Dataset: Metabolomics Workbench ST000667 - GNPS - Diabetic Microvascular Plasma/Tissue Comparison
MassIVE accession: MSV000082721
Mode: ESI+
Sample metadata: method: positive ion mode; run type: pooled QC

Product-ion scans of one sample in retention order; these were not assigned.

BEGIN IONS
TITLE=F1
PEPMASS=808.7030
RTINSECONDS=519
184.071 1
252.269 1
264.267 10
278.286 1
382.397 2
509.418 1
517.438 1
521.445 1
534.427 1
535.428 1
537.458 1
549.482 2
563.472 1
616.660 1
628.643 5
630.654 4
646.638 3
697.310 1
765.534 1
765.570 2
773.674 2
808.695 100
END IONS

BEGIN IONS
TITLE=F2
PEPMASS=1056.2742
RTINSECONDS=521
267.000 1
281.053 3
297.083 1
299.063 1
341.018 4
355.069 17
359.026 1
371.100 19
429.086 10
445.119 14
503.108 2
519.137 2
1048.767 2
1056.271 100
END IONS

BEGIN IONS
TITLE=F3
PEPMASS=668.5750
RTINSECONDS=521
239.239 3
265.266 3
300.288 3
369.296 30
383.311 9
395.315 60
397.335 30
409.326 8
423.351 8
549.482 42
563.502 19
577.515 12
577.544 2
591.525 2
632.660 3
650.645 15
651.584 4
668.578 100
END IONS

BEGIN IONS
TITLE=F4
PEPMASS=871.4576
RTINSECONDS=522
184.073 100
835.609 29
846.689 29
847.683 47
868.670 91
869.618 55
869.668 80
END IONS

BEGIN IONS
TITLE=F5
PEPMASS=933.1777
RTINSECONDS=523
184.074 8
873.710 13
874.714 100
END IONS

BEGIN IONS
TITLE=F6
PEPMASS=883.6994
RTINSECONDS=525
184.073 12
711.625 8
835.614 13
872.706 100
883.696 16
END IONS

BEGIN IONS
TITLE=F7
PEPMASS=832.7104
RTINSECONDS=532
689.640 10
690.646 17
691.649 100
END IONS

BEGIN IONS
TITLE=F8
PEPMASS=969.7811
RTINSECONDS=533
59.064 4
217.023 2
261.009 1
575.454 3
602.523 2
688.557 3
735.511 2
775.628 2
850.622 2
893.713 11
909.591 5
909.681 5
909.717 24
911.726 10
969.777 100
END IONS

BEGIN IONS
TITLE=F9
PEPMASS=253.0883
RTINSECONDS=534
59.063 38
114.953 4
116.968 77
134.979 6
195.035 100
253.088 10
END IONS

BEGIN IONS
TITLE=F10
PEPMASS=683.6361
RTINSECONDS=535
383.315 36
384.319 42
409.331 54
410.334 76
412.349 4
550.489 8
577.516 17
578.521 100
END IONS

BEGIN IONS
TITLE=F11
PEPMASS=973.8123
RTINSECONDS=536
59.062 3
86.099 1
561.342 1
634.530 1
790.687 1
826.546 2
826.563 1
826.586 1
886.692 1
886.740 2
891.668 1
891.698 3
913.557 1
913.618 11
914.666 2
973.808 100
END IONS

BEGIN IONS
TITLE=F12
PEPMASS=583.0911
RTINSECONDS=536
116.965 8
195.036 100
371.052 78
389.062 38
565.079 6
END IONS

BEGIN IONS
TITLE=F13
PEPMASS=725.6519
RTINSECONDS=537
59.062 100
60.067 13
409.323 25
409.336 55
411.351 16
435.344 40
437.345 8
575.501 44
584.518 9
603.543 96
627.529 23
627.544 26
END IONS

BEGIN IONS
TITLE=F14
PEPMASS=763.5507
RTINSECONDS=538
59.065 2
184.070 6
310.310 9
339.288 10
447.322 1
506.107 1
578.530 7
746.573 7
763.559 100
END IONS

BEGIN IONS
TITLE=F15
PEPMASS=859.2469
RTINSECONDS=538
124.997 10
184.073 89
195.035 15
521.473 16
547.471 29
561.446 8
587.461 66
673.598 5
680.682 37
841.686 100
842.693 5
END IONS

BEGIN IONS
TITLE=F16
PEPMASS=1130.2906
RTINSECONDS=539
267.000 1
281.050 4
297.080 1
299.063 1
341.016 4
355.070 15
359.026 1
371.101 22
429.088 10
445.119 15
503.107 3
519.135 4
1130.291 100
END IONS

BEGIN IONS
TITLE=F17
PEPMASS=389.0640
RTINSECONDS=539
116.969 35
134.979 6
195.036 100
371.055 18
389.062 7
END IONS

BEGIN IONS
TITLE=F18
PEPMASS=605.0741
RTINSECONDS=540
217.018 100
411.047 56
605.073 18
END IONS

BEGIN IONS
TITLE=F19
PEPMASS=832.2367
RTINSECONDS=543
221.085 10
266.999 3
281.051 16
295.104 2
299.062 4
341.018 7
355.070 50
400.985 2
415.036 8
429.088 11
503.106 11
577.126 5
815.213 3
832.237 100
END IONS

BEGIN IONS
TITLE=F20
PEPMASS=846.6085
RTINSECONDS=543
184.074 4
549.493 6
575.499 10
661.609 100
703.646 7
703.660 5
703.699 5
704.662 11
705.667 38
829.703 10
846.617 68
END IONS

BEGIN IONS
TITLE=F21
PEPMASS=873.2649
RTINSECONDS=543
59.064 16
184.073 2
687.627 1
870.462 1
873.263 100
END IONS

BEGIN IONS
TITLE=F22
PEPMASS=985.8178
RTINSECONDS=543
184.074 5
282.280 10
310.312 5
589.553 11
927.761 75
968.796 21
985.807 100
END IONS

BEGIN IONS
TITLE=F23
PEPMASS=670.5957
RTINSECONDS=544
369.300 3
383.319 6
397.330 83
551.501 49
565.515 10
591.396 4
647.460 17
670.593 100
END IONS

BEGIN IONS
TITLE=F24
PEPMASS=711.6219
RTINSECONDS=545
59.064 20
408.322 4
410.323 7
412.334 7
606.518 12
692.007 4
711.617 100
END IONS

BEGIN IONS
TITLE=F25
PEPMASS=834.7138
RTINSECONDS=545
221.084 27
222.085 8
223.081 8
266.997 15
281.051 39
282.051 17
283.048 20
299.062 9
341.016 16
343.013 12
355.070 100
356.070 53
357.068 79
415.036 10
416.036 8
417.034 13
429.087 12
430.087 9
431.086 16
503.108 8
505.104 20
579.124 9
END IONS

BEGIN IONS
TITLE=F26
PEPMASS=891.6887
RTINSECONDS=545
313.285 1
337.272 1
573.486 3
574.488 3
575.501 6
576.502 9
591.505 1
592.525 1
594.514 2
599.492 1
601.515 2
602.520 4
617.515 1
618.516 2
619.524 1
838.729 1
855.729 1
856.742 20
874.756 7
888.826 1
891.691 100
END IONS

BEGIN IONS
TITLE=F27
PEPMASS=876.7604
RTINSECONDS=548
59.062 17
184.074 10
313.272 4
559.472 14
561.494 5
563.504 7
573.486 9
575.496 24
577.518 11
585.485 15
587.508 15
601.510 13
603.527 11
689.644 6
690.629 7
690.654 7
691.647 65
823.723 5
841.723 100
843.717 6
859.708 6
859.744 9
END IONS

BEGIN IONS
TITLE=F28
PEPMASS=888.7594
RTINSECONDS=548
571.471 7
573.488 10
575.500 29
589.480 12
591.496 7
597.484 13
599.505 5
601.514 11
615.499 6
617.512 8
835.715 5
853.725 100
871.732 8
888.759 82
END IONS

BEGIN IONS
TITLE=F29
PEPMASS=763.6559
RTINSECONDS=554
59.063 11
184.070 2
310.311 4
339.288 4
578.521 2
680.621 2
681.624 27
746.567 3
763.649 100
END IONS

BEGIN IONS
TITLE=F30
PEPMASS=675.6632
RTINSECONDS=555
360.352 63
640.627 100
675.665 14
END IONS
